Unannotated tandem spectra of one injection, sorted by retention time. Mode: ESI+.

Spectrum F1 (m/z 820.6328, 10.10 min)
(117.0628,1)
(157.0735,1)
(194.9819,1)
(264.2537,1)
(283.2494,1)
(309.2655,1)
(482.3088,1)
(621.3947,2)
(640.6219,1)
(685.4313,6)
(686.4389,2)
(756.6301,1)
(773.5564,1)
(773.6057,1)
(774.6125,1)
(804.7074,1)
(817.4414,1)
(817.5621,2)
(817.6248,5)
(818.5679,2)
(818.6336,4)
(820.6329,100)

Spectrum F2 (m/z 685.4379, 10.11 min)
(685.4379,100)

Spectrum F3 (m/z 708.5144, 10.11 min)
(383.1331,2)
(439.1973,15)
(440.2035,4)
(495.2625,86)
(496.2667,27)
(497.2698,5)
(551.3273,99)
(552.3306,38)
(553.3342,7)
(554.3386,1)
(607.3915,100)
(608.3956,42)
(609.3978,9)
(663.4549,77)
(664.4593,37)
(665.4617,9)
(708.5132,2)

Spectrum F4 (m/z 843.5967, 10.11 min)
(115.0814,1)
(173.1307,3)
(182.1678,1)
(185.1153,1)
(214.1357,1)
(231.1785,1)
(243.1613,1)
(840.6641,1)
(841.6325,2)
(843.5971,100)

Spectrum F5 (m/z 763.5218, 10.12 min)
(97.0438,3)
(98.0411,1)
(101.0396,100)
(102.0427,8)
(102.0964,20)
(103.0436,1)
(103.0993,2)
(117.0590,1)
(265.2357,2)
(292.2482,2)
(367.2003,2)
(394.3199,3)
(621.4030,1)
(630.5448,5)
(685.4387,8)
(686.4441,6)
(716.6076,3)
(759.6394,1)
(760.5957,4)
(761.4698,2)
(761.5776,6)
(763.5193,2)

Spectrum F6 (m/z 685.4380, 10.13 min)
(685.4377,100)

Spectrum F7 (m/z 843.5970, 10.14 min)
(115.0828,1)
(173.1299,2)
(185.1134,1)
(214.1379,1)
(231.1793,1)
(840.6523,2)
(841.1177,1)
(841.6292,1)
(843.5967,100)

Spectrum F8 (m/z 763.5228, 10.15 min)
(97.0434,4)
(101.0392,100)
(102.0412,6)
(102.0959,17)
(265.2383,8)
(283.2485,5)
(292.2542,4)
(351.2112,3)
(367.2016,4)
(394.3282,6)
(630.5377,16)
(685.4393,6)
(686.4406,3)
(694.5879,3)
(715.5495,4)
(716.6199,7)
(760.5076,4)
(760.5876,15)
(761.4541,7)
(761.4916,6)
(761.5808,13)
(763.5200,8)

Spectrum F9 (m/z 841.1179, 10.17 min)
(115.0820,32)
(117.0632,15)
(173.1306,74)
(185.1129,22)
(214.1352,28)
(231.1788,25)
(234.1583,6)
(243.1584,9)
(272.1830,14)
(283.2502,100)
(284.2508,12)
(289.2221,11)
(301.2043,8)
(371.2327,7)
(429.2833,9)
(485.3426,9)
(837.5877,9)
(837.6532,10)
(838.2540,7)
(838.7037,37)
(839.5596,6)
(841.1192,18)

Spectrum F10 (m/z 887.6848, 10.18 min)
(73.0299,3)
(127.0839,3)
(341.0050,3)
(355.0617,4)
(356.0656,4)
(359.0168,7)
(400.9671,3)
(415.0311,3)
(429.0746,4)
(687.4727,7)
(820.6363,6)
(821.6077,5)
(822.6282,3)
(843.5978,4)
(843.6810,4)
(844.0895,5)
(883.6968,17)
(884.6877,21)
(885.1643,3)
(885.6792,42)
(887.6821,100)

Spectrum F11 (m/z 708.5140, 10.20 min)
(439.1994,13)
(440.2050,6)
(495.2633,77)
(496.2660,31)
(551.3272,83)
(552.3228,23)
(553.3358,6)
(607.3898,100)
(608.3928,43)
(609.3971,11)
(663.4526,74)
(664.4537,31)
(665.4576,9)
(665.5397,5)
(686.8036,6)
(687.1425,10)
(705.4758,30)
(705.6032,13)
(705.8090,32)
(706.1440,48)
(706.4861,56)
(706.8174,31)

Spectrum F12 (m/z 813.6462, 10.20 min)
(283.2514,1)
(284.2548,1)
(766.6390,1)
(809.6547,1)
(810.5637,1)
(810.6269,1)
(810.6765,2)
(811.4946,1)
(811.5622,1)
(811.6316,3)
(811.7015,1)
(813.6469,100)

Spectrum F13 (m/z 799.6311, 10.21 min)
(283.2519,1)
(284.2518,1)
(630.5461,1)
(631.5456,1)
(796.5177,1)
(796.6318,1)
(797.6152,2)
(799.6310,100)

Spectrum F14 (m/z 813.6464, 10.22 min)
(283.2523,2)
(284.2511,1)
(576.5404,1)
(766.6371,1)
(767.6360,1)
(810.6332,1)
(810.6953,1)
(811.6334,2)
(813.6463,100)

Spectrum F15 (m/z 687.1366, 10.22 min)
(117.0614,3)
(175.1119,1)
(186.1026,2)
(409.2594,3)
(447.2897,2)
(467.3047,2)
(467.8085,2)
(505.3348,2)
(618.5469,2)
(620.5615,7)
(621.3925,17)
(621.5613,3)
(622.3979,4)
(623.3991,2)
(630.5396,3)
(641.5341,2)
(684.4836,5)
(684.5798,3)
(684.9790,3)
(685.4376,69)
(685.5916,4)
(687.1368,100)

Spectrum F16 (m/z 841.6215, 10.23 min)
(101.0665,5)
(115.0816,21)
(117.0623,7)
(173.1309,60)
(175.1118,5)
(185.1131,9)
(214.1348,14)
(231.1763,16)
(233.1563,5)
(243.1570,9)
(272.1858,6)
(283.2471,19)
(284.2503,6)
(301.2031,6)
(371.2325,5)
(735.5089,5)
(838.2318,4)
(838.5760,7)
(838.6860,12)
(839.6658,100)
(841.6329,63)

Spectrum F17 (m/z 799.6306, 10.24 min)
(283.2489,1)
(284.2549,1)
(796.6440,1)
(797.6265,1)
(799.6310,100)

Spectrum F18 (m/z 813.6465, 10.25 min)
(283.2456,1)
(284.2542,1)
(299.0470,1)
(576.5259,1)
(766.6389,1)
(767.6371,1)
(810.6030,1)
(810.6909,1)
(811.5024,1)
(811.6465,2)
(813.6462,100)

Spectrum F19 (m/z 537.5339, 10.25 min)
(253.2506,1)
(254.2323,5)
(281.2809,19)
(282.2655,100)
(283.2684,20)
(284.2695,3)
(299.2932,22)
(300.2964,4)
(310.2999,4)
(311.2986,2)
(537.5306,3)

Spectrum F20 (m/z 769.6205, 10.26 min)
(284.2494,1)
(766.5599,1)
(766.6227,1)
(767.6068,4)
(769.6192,100)

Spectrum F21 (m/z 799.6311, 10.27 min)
(283.2468,1)
(284.2524,1)
(796.6353,1)
(797.6213,1)
(799.6307,100)

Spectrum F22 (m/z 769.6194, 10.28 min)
(283.2501,1)
(284.2567,1)
(766.5458,1)
(766.5989,1)
(767.6064,3)
(769.6194,100)

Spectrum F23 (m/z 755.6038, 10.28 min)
(284.2490,1)
(621.3966,1)
(752.5587,1)
(752.6385,1)
(753.6144,1)
(755.6036,100)

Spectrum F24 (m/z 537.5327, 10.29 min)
(254.2321,6)
(256.2498,1)
(264.2533,1)
(281.2806,21)
(282.2648,100)
(283.2683,18)
(284.2695,3)
(299.2932,22)
(300.2971,3)
(309.3135,1)
(310.2990,3)
(535.3179,2)
(537.5280,2)

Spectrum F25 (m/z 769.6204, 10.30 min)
(284.2579,1)
(766.6304,1)
(767.6067,1)
(769.6197,100)

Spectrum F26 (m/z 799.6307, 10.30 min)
(262.2437,1)
(281.2935,1)
(283.2494,2)
(284.2457,1)
(366.3274,1)
(408.3003,1)
(520.3293,1)
(703.5565,1)
(704.5563,1)
(728.6116,2)
(729.6190,2)
(734.6339,1)
(760.5873,1)
(795.5682,1)
(795.6387,6)
(796.5409,1)
(796.6372,21)
(797.1962,1)
(797.4695,1)
(797.6141,40)
(798.1283,1)
(799.6304,100)

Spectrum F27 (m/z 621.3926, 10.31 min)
(142.9127,37)
(160.9269,4)
(208.1865,2)
(262.2370,2)
(331.9448,2)
(351.9485,2)
(391.9611,2)
(393.9675,2)
(413.9703,2)
(415.9652,2)
(455.9806,2)
(475.9950,3)
(477.9876,5)
(540.0061,20)
(558.0110,5)
(559.0204,2)
(618.4672,2)
(618.5419,5)
(619.4232,6)
(619.4774,3)
(619.5208,2)
(621.3932,100)

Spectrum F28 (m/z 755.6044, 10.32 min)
(284.2513,1)
(755.6043,100)

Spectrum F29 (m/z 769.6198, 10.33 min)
(283.2498,2)
(766.6499,1)
(767.6086,1)
(769.6204,100)

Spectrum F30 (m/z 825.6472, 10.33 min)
(309.2598,1)
(310.2655,1)
(456.3185,1)
(755.5983,1)
(795.5736,1)
(799.2032,1)
(821.6797,1)
(822.6057,2)
(822.6467,2)
(823.5411,2)
(823.6360,7)
(825.6483,100)

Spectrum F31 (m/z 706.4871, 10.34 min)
(157.0774,1)
(283.2495,2)
(313.1853,1)
(389.2441,1)
(447.2917,2)
(467.3044,1)
(495.2667,1)
(505.3272,2)
(551.3347,2)
(552.3276,2)
(582.3918,1)
(607.3927,5)
(608.3981,2)
(663.4507,4)
(664.4586,2)
(665.4509,1)
(679.4539,1)
(703.4662,1)
(703.5582,5)
(704.5065,2)
(704.5633,4)
(706.4855,100)

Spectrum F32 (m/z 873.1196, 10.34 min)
(115.0816,1)
(173.1294,2)
(214.1372,1)
(221.1023,1)
(231.1779,1)
(347.2786,1)
(865.7899,1)
(868.6876,1)
(869.5663,1)
(869.6871,6)
(870.6080,1)
(870.6754,2)
(871.0258,1)
(871.1236,1)
(871.5022,1)
(871.6115,7)
(873.1193,100)

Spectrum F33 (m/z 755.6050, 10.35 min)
(283.2481,1)
(755.6047,100)

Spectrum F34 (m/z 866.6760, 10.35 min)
(115.0822,1)
(173.1311,1)
(862.6529,1)
(863.6550,1)
(866.6744,100)

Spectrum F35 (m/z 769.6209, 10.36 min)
(728.6311,1)
(766.5586,1)
(766.6257,1)
(767.6005,2)
(769.6208,100)

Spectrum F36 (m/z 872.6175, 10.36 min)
(115.0827,1)
(173.1312,1)
(185.1122,1)
(214.1363,1)
(243.1566,1)
(543.3928,1)
(682.6342,1)
(868.6808,8)
(869.6884,6)
(870.1438,1)
(870.6703,2)
(872.6174,100)

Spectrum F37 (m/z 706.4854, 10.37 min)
(157.0767,1)
(244.1489,1)
(283.2490,9)
(284.2506,2)
(371.2331,1)
(380.2367,2)
(409.2624,1)
(438.2807,1)
(467.3038,1)
(525.8452,1)
(551.3244,2)
(563.3727,1)
(607.3932,3)
(608.4051,1)
(663.4557,4)
(664.4519,1)
(679.4587,1)
(703.5532,3)
(703.6113,2)
(704.5173,2)
(704.5881,2)
(706.4838,100)

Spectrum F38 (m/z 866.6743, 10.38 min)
(173.1310,1)
(214.1352,1)
(231.1793,1)
(863.6513,1)
(864.6494,1)
(866.6740,100)

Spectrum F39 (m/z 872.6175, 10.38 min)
(115.0816,1)
(117.0619,1)
(173.1295,2)
(185.1115,1)
(214.1338,1)
(231.1765,1)
(868.6848,4)
(869.6777,4)
(870.1395,1)
(870.6476,1)
(872.6174,100)

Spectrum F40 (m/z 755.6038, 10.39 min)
(309.2685,1)
(366.3373,1)
(467.3188,1)
(515.2441,1)
(588.5320,2)
(589.5317,1)
(621.3969,2)
(622.3849,1)
(690.5836,1)
(694.5979,1)
(709.4872,1)
(751.6054,1)
(752.4736,1)
(752.6082,9)
(753.4915,2)
(753.5943,17)
(755.6042,100)

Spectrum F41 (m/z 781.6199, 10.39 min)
(468.3748,1)
(778.6000,1)
(779.5144,1)
(779.5850,1)
(781.6192,100)

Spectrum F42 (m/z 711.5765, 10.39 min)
(667.5541,1)
(708.5896,1)
(709.5541,1)
(711.5769,100)

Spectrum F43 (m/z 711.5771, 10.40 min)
(551.3236,1)
(709.5700,1)
(711.5759,100)

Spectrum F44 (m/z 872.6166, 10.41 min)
(115.0811,1)
(173.1305,1)
(185.1113,1)
(231.1761,1)
(272.1830,1)
(868.6806,2)
(869.6783,2)
(870.6454,1)
(870.6839,1)
(872.6161,100)

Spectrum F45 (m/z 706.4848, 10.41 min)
(186.1021,1)
(197.0969,1)
(283.2493,16)
(284.2535,2)
(351.2180,1)
(438.2878,1)
(438.7807,1)
(439.3872,1)
(467.2995,1)
(467.8051,1)
(496.3224,2)
(525.3416,1)
(607.3964,1)
(663.4489,1)
(664.4634,1)
(679.4511,1)
(703.5026,1)
(703.5626,2)
(703.5991,2)
(704.5266,2)
(704.5842,2)
(706.4833,100)

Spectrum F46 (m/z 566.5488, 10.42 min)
(196.1858,8)
(197.1898,3)
(208.1861,69)
(209.1896,8)
(224.2185,5)
(226.1981,12)
(227.2047,2)
(236.2204,46)
(237.2228,9)
(252.2515,10)
(253.2563,3)
(254.2322,8)
(255.2380,2)
(264.2534,100)
(265.2568,22)
(282.2643,16)
(283.2690,3)
(292.2862,7)
(518.5244,3)
(530.5244,3)
(548.5348,8)
(549.5397,3)

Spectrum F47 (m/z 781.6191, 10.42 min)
(283.2532,3)
(315.1798,1)
(614.5401,2)
(709.5166,2)
(711.5688,5)
(718.6110,2)
(735.6680,2)
(760.5235,1)
(778.0552,2)
(778.5607,4)
(778.6694,2)
(779.0636,2)
(779.5206,3)
(779.6022,12)
(780.0396,2)
(781.6202,100)

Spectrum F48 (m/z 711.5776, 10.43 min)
(551.3306,1)
(711.5767,100)

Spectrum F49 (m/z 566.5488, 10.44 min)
(196.1846,11)
(208.1865,100)
(209.1899,15)
(224.2193,2)
(226.1991,17)
(227.2047,3)
(236.2203,20)
(237.2227,4)
(252.2531,5)
(253.2547,2)
(254.2316,4)
(264.2538,39)
(265.2577,7)
(282.2653,8)
(283.2680,2)
(292.2869,2)
(298.3008,3)
(340.3492,3)
(530.5263,2)
(548.5366,4)
(549.5367,4)
(550.5515,3)

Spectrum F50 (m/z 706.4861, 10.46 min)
(99.0491,1)
(175.1099,1)
(233.1577,1)
(283.2511,3)
(380.2376,1)
(380.7452,1)
(409.2586,2)
(409.7632,1)
(438.2792,1)
(447.2918,1)
(495.2659,1)
(525.3459,1)
(551.3191,1)
(563.3781,1)
(639.4071,1)
(640.5695,1)
(663.4583,2)
(679.4534,1)
(703.5646,2)
(704.4988,1)
(704.5979,1)
(706.4852,100)

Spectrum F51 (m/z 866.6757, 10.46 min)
(101.0612,1)
(115.0825,2)
(117.0615,1)
(173.1299,3)
(174.1354,1)
(185.1144,1)
(214.1387,1)
(231.1784,1)
(243.1563,1)
(283.2514,1)
(297.2630,1)
(339.3153,1)
(429.2747,1)
(485.3355,1)
(487.3269,1)
(863.5775,1)
(863.6391,2)
(864.6016,1)
(864.6464,1)
(865.0482,1)
(865.1168,1)
(866.6741,100)

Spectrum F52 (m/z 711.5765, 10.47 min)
(495.2581,4)
(551.3258,5)
(577.5255,2)
(607.3945,5)
(608.3956,3)
(609.3998,2)
(640.5680,3)
(641.5696,6)
(644.5627,9)
(645.5573,3)
(646.5945,2)
(663.4535,4)
(664.4671,4)
(665.5375,4)
(707.5047,2)
(707.8278,5)
(708.1547,4)
(708.4909,3)
(708.5755,8)
(709.4934,4)
(709.5629,21)
(711.5767,100)

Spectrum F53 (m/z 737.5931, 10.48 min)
(271.1200,1)
(509.3325,1)
(602.5494,2)
(669.3710,1)
(671.5760,1)
(672.5206,1)
(673.3716,1)
(673.5217,1)
(676.5867,2)
(677.5809,2)
(691.5640,2)
(693.4779,1)
(719.5224,1)
(721.5159,1)
(734.5789,4)
(735.5026,2)
(735.5782,3)
(737.5920,100)

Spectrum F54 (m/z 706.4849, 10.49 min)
(175.1097,1)
(283.2430,1)
(314.2948,1)
(389.2440,1)
(409.2590,1)
(447.2944,1)
(495.2624,1)
(496.3276,1)
(505.3314,1)
(525.3474,1)
(551.3233,1)
(554.3634,1)
(607.3909,1)
(639.4037,2)
(640.5637,2)
(641.5619,1)
(663.4532,1)
(664.4505,1)
(703.5477,2)
(704.5597,2)
(704.6290,1)
(706.4853,100)

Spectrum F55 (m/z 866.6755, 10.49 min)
(80.9980,1)
(115.0812,2)
(117.0648,1)
(173.1318,4)
(214.1341,1)
(231.1792,1)
(233.1584,1)
(255.1453,1)
(272.1833,1)
(307.2494,1)
(311.2838,1)
(369.2494,1)
(371.2344,1)
(429.2750,1)
(487.3257,1)
(503.3531,1)
(543.3878,1)
(686.6125,1)
(863.6086,2)
(864.6452,2)
(865.1142,1)
(866.6729,100)

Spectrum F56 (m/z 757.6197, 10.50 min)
(351.2067,1)
(364.3112,2)
(475.2944,1)
(505.3360,1)
(590.5630,1)
(622.4078,1)
(657.5640,1)
(690.5956,1)
(692.5833,2)
(711.5714,1)
(716.6184,4)
(717.6166,1)
(737.5016,1)
(754.5073,2)
(754.6164,5)
(754.8490,32)
(755.1839,41)
(755.5182,35)
(755.6061,13)
(755.8536,21)
(756.0308,2)
(757.6180,100)

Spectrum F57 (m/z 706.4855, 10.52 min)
(157.0797,1)
(283.2533,1)
(380.2436,1)
(389.2479,1)
(394.3190,1)
(409.2571,2)
(411.3510,3)
(438.2819,2)
(447.2892,1)
(496.3239,2)
(496.8225,1)
(505.3327,1)
(551.3292,2)
(607.3938,3)
(638.5491,1)
(639.3969,2)
(640.5616,2)
(663.4677,2)
(703.5622,4)
(703.6132,2)
(704.5623,3)
(706.4844,100)

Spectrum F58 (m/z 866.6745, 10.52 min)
(115.0809,3)
(117.0590,1)
(173.1297,5)
(174.1343,2)
(186.1218,1)
(214.1358,2)
(226.9323,1)
(231.1795,1)
(289.2267,2)
(301.2043,1)
(401.2464,1)
(478.3601,1)
(487.3231,1)
(561.3973,1)
(863.6432,3)
(863.7365,1)
(863.9039,1)
(864.6539,9)
(865.1131,2)
(866.6729,100)

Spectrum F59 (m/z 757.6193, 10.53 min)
(364.3097,7)
(365.1808,2)
(460.3731,2)
(476.3714,4)
(522.3703,5)
(525.3452,2)
(590.5468,4)
(690.6089,4)
(691.5383,2)
(713.5814,2)
(716.6172,20)
(717.6145,5)
(754.5157,2)
(754.5715,4)
(754.6456,7)
(754.8463,50)
(755.1838,69)
(755.5201,52)
(755.6090,14)
(755.8537,26)
(756.0355,2)
(757.6196,100)

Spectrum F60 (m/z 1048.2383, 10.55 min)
(99.0487,2)
(115.0468,2)
(175.1109,2)
(244.1543,3)
(389.2306,1)
(563.3751,1)
(795.5438,2)
(1045.1851,1)
(1045.7501,2)
(1048.2365,100)

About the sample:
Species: Rivulariaceae (cyanobacteria)
Mass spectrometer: maXis
Sample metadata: method: C18 reversed phase LC-MS/MS, maXis Q-TOF, ESI
Project: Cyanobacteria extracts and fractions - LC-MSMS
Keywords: Rivulariaceae, Cyanobacteria
MassIVE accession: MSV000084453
